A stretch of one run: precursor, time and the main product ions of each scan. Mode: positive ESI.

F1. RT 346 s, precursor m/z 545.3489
strong (>30%): 272.2657 526.6374 527.4475 528.3997 536.1476
medium (5-30%): 184.0097 273.2393 487.2630 509.8357 537.0391

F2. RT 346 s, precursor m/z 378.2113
strong (>30%): 97.1170 99.1258 111.1303 113.1059 115.0736 123.0410 157.1000 248.1906 360.2137 361.2480

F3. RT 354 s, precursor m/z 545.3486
strong (>30%): 526.4927 527.4017 528.3194
medium (5-30%): 184.1925 267.1177 355.2557 415.3365 457.2897 499.4944 536.3435

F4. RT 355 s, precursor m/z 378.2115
strong (>30%): 99.0702 113.0825 115.0622 360.3078 361.2349
medium (5-30%): 111.1167 248.1346 318.2820 343.3213 359.4211

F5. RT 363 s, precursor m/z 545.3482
strong (>30%): 526.3641 527.3649 528.3303
medium (5-30%): 184.0419 255.1504 415.2192 485.3664 487.2681 509.4390 510.3767

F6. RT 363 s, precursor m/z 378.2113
strong (>30%): 99.0703 113.0688 360.3165 361.2656
medium (5-30%): 97.0932 111.1312 115.0795 123.0604 248.2495 359.3743

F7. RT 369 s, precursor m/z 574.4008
strong (>30%): 481.0584
medium (5-30%): 472.9514 481.8603 556.4167 557.4041
weak (<5%): 472.2200 497.3406 539.3080 555.4508 565.2969

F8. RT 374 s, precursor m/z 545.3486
strong (>30%): 527.3705 528.3910
medium (5-30%): 415.3127 469.3776 485.2375 487.3925 491.3506 501.4312 510.3461 526.5122

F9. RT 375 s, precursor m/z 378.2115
strong (>30%): 97.1262 99.1090 115.0632 360.2889 361.2190
medium (5-30%): 111.0538 141.0976 157.0706 248.2555 359.3578

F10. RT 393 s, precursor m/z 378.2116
strong (>30%): 97.0666 112.9982 115.0767 141.1706 157.0792 359.3890 360.3462 361.2729
medium (5-30%): 101.1041 343.2810

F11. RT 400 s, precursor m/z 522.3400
strong (>30%): 184.0730 185.0766
medium (5-30%): 186.0773
weak (<5%): 104.1068 124.9996 504.3323 511.5304

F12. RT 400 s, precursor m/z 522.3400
strong (>30%): 184.0692 185.0473 503.4307 504.3808
medium (5-30%): 186.0653
weak (<5%): 124.9968 485.4091 486.5013 502.3723

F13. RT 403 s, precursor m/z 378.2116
strong (>30%): 99.0491 115.0867 359.3070 360.3144 361.2140
medium (5-30%): 111.0870 113.0784 123.1228 157.0792 343.2791

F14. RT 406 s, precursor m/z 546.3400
strong (>30%): 104.1066 184.0730 185.0767 546.3442
medium (5-30%): 105.1098 186.0773 527.3333 528.3359
weak (<5%): 258.1119 485.2057

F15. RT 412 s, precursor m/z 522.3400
strong (>30%): 184.0837 503.4136 504.3945
medium (5-30%): 185.0693 186.0923 502.4279
weak (<5%): 505.1831

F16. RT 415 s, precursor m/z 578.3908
strong (>30%): 520.4158
medium (5-30%): 543.4025 559.5173 560.4922 561.3857
weak (<5%): 518.4286 519.4180 545.4752 569.3066 570.0470

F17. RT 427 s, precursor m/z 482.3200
strong (>30%): 464.3969 465.4088
medium (5-30%): 184.0837 283.1809 297.0683 447.4443 463.4067
weak (<5%): 279.1536 351.3400 422.2992

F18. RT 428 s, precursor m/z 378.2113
strong (>30%): 97.0822 99.0150 157.0442 359.3773 360.2800 361.1890
medium (5-30%): 113.1096 115.0684 141.0849 318.0278

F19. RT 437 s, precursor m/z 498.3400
strong (>30%): 184.0729 185.0767 186.0773
medium (5-30%): 498.3447
weak (<5%): 104.1068 105.1098 243.2051 315.2796 412.3022 480.3332

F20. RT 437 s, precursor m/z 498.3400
strong (>30%): 184.0921 185.0634 479.4047 480.3892
medium (5-30%): 186.0657
weak (<5%): 104.1091 439.2729 441.2501 478.4313 481.5089

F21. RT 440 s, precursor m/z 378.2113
strong (>30%): 97.0233 99.0725 111.0456 113.0783 115.0614 123.0946 157.1207 359.3389 360.3025 361.3441

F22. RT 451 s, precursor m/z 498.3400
strong (>30%): 104.1066 184.0730 185.0766
medium (5-30%): 105.1099 186.0773 479.3309 480.3339 498.3451
weak (<5%): 258.1096 314.2758

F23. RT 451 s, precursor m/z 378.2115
strong (>30%): 97.1342 99.1207 115.0908 360.3345 361.2949
medium (5-30%): 101.1111 111.1360 157.0820 248.1952 359.4235

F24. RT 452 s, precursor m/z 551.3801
strong (>30%): 146.9817 346.3328 492.3069
medium (5-30%): 368.3147 551.3814
weak (<5%): 104.1067 272.2961 345.3271 491.3011

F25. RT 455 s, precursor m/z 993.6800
strong (>30%): 104.1067 184.0730 496.3393 497.3426 498.3447
medium (5-30%): 105.1099 185.0766 478.3288 479.3315 480.3345

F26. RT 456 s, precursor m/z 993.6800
strong (>30%): 496.4109 497.4078 498.3730 600.5141
medium (5-30%): 478.3878 479.3705 480.3776 511.4050 599.4882 601.4860

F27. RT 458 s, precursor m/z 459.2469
strong (>30%): 146.9391 313.2999 415.1811 441.4093
medium (5-30%): 335.2664 403.1777 442.3869
weak (<5%): 314.2848 423.4195 431.4970

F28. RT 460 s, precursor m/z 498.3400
strong (>30%): 104.1066 184.0729 185.0767
medium (5-30%): 105.1098 186.0771 480.3334 498.3445
weak (<5%): 106.1103 315.2791 479.3309

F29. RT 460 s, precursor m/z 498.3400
strong (>30%): 184.1017 479.4396 480.4019
medium (5-30%): 104.1091 185.1191
weak (<5%): 105.1248 186.0948 478.5580

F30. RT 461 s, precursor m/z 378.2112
strong (>30%): 99.0933 113.1241 157.0316 195.1136 248.1628 318.1188 359.3779 360.2985 361.2010
medium (5-30%): 123.1185

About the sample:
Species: Homo sapiens
Acquired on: LTQ Velos ETD
Run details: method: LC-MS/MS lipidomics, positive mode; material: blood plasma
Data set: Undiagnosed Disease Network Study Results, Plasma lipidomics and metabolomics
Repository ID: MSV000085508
